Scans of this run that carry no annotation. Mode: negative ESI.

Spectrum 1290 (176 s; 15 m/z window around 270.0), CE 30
productMz: [189.97, 146.96, 191.97, 174.95, 126.01, 118.96, 220.93, 248.92, 132.98, 190.98, 128.01, 130.98, 267.05, 192.93, 102.99, 158.98, 120.96, 160.98]
h: [100, 42, 34, 22, 21, 16, 11, 10, 9, 7, 7, 7, 6, 6, 5, 4, 4, 3]

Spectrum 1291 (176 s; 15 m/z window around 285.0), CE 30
productMz: [146.96, 174.95, 130.98, 252.98, 118.96, 132.98, 68.99, 224.98, 158.98, 120.96, 220.93, 166.99, 160.98, 80.98, 104.98, 102.99, 262.94, 250.92]
h: [100, 55, 39, 26, 20, 19, 18, 18, 16, 13, 12, 12, 11, 11, 10, 10, 9, 8]

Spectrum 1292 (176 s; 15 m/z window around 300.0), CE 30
productMz: [146.96, 174.95, 148.96, 120.96, 278.92, 299.10, 118.96, 250.92, 68.99, 183.01, 296.95, 264.94, 220.93, 262.94, 192.93, 146.99, 222.93, 180.97]
h: [100, 71, 24, 22, 20, 14, 13, 13, 11, 8, 7, 6, 5, 4, 4, 4, 4, 4]

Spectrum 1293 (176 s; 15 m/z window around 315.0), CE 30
productMz: [313.11, 183.01, 278.92, 306.91, 290.94, 314.12, 146.96, 264.94, 266.90, 262.94, 294.90, 280.92, 292.93, 250.93, 192.93, 118.96, 174.96, 252.92]
h: [100, 59, 46, 28, 23, 19, 18, 18, 18, 16, 15, 14, 14, 14, 12, 11, 11, 11]

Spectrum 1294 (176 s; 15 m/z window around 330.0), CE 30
productMz: [68.99, 166.99, 278.92, 306.91, 146.06, 250.92, 280.92, 290.94, 308.91]
h: [100, 53, 4, 3, 2, 2, 2, 2, 2]

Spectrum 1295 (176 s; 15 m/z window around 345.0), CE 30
productMz: [267.05, 278.92, 306.92, 290.94, 266.04, 266.90, 146.06, 334.91, 262.94, 318.93, 294.90, 220.93, 196.94, 118.96, 268.05, 280.92, 266.93, 322.89]
h: [100, 30, 26, 20, 19, 17, 15, 15, 15, 15, 14, 14, 13, 12, 12, 12, 10, 10]

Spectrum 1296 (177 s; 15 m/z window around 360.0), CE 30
productMz: [278.92, 334.91, 306.92, 146.96, 204.95, 174.96, 206.95, 250.92, 266.90, 294.90, 308.91, 280.92, 210.09, 335.91, 264.90, 336.91, 194.93, 220.93]
h: [100, 91, 77, 54, 44, 38, 34, 33, 32, 29, 27, 26, 22, 22, 21, 21, 20, 20]

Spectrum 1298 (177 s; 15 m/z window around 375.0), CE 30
productMz: [146.96, 294.90, 350.88, 174.96, 322.89, 218.99, 266.90, 130.98, 216.97, 222.92, 278.92, 148.96, 220.93, 158.98, 306.91, 102.99, 192.93, 68.99]
h: [100, 69, 62, 53, 52, 46, 43, 42, 36, 35, 35, 35, 32, 31, 31, 30, 29, 23]

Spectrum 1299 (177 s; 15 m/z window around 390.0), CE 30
productMz: [146.96, 174.96, 130.98, 232.95, 260.94, 294.90, 252.98, 204.95, 102.99, 148.96, 322.89, 166.99, 118.96, 220.93, 104.98, 350.89, 278.92, 248.92]
h: [100, 69, 51, 44, 34, 31, 24, 23, 23, 23, 21, 19, 19, 18, 17, 17, 16, 15]

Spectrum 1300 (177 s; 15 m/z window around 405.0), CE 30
productMz: [146.96, 174.96, 276.92, 114.05, 148.96, 118.96, 252.98, 220.93, 280.97, 296.95, 68.99, 166.99, 91.76, 120.96, 248.92, 189.97, 130.98, 87.01]
h: [100, 73, 27, 25, 23, 22, 22, 18, 17, 17, 16, 15, 15, 14, 13, 13, 12, 10]

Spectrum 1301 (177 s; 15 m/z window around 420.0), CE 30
productMz: [146.96, 174.95, 148.96, 68.99, 366.88, 296.95, 118.97, 120.96, 146.99, 160.98, 130.98, 166.99, 310.93, 386.86, 239.18, 314.04, 156.52, 92.66]
h: [100, 76, 55, 23, 20, 20, 18, 13, 11, 10, 10, 10, 9, 9, 9, 8, 8, 8]

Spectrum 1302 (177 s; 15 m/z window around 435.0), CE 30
productMz: [80.96, 146.96, 174.96, 149.02, 82.96, 68.99, 267.05, 304.92, 382.86, 118.97, 166.61, 419.87, 70.24, 64.93]
h: [100, 20, 13, 8, 7, 5, 5, 4, 4, 3, 3, 2, 2, 2]

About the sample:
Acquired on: Thermo Q Exactive Orbitrap
Study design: Affinity purification of His-tagged E. coli essential enzymes and transcription factors overexpressed in E. coli, followed by LC-MS of co-purified endogenous small molecule ligands. Each bait protein was pulled down from cells grown in terrific broth, with standard mixes run for compound identification.
Run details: method: negative ion mode, C18 reversed phase; material: small molecule standard mixes; run type: standard; pulldowngroup: standards; chromatography: Reversed phase; Thermo Hypersil GOLD aQ C18 (100 x 2.1mm,1.9um)
Title: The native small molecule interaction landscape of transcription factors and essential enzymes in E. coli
